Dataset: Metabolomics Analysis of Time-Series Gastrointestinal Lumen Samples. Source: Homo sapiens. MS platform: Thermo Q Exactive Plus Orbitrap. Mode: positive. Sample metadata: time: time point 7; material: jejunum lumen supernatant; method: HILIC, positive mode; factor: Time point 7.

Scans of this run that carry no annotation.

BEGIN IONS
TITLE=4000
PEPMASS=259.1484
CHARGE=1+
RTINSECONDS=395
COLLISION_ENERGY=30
118.8847 78
119.8879 80
139.0401 80
244.8468 100
END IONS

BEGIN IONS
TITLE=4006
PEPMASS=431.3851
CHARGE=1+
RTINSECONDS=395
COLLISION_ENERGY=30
76.0395 21
94.0083 10
138.9472 8
242.1984 9
320.2482 32
338.2564 49
413.2893 100
END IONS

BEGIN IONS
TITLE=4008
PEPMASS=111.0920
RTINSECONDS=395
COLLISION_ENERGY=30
70.0654 24
111.0920 100
END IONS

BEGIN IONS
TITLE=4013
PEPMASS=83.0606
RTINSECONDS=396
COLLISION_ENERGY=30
56.0499 2
83.0606 100
END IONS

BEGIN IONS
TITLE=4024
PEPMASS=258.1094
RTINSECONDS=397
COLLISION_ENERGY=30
126.0665 100
END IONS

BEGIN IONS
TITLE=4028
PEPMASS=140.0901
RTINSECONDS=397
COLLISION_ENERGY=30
78.9776 1
97.0842 8
116.9720 2
140.0901 100
END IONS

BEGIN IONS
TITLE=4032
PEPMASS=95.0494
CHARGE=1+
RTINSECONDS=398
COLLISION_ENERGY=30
67.0545 12
95.0494 100
END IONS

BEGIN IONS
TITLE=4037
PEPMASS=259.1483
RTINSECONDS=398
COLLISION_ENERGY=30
54.0321 9
90.9433 9
126.0665 100
127.0705 78
135.9762 11
137.9572 10
201.9827 9
END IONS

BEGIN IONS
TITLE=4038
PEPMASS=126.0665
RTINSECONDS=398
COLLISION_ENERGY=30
52.0914 2
83.0605 2
109.0402 7
126.0665 100
END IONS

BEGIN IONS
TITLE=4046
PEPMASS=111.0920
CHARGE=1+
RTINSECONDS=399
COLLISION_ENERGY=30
70.0653 22
111.0919 100
END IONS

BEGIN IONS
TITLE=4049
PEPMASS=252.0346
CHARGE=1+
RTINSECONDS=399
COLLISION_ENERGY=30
53.9420 3
79.0092 3
83.0218 17
102.9838 3
112.8742 3
164.0074 5
207.0134 12
252.0347 100
END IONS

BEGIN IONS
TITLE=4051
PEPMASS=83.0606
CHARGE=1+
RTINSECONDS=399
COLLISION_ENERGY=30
56.0498 2
83.0606 100
END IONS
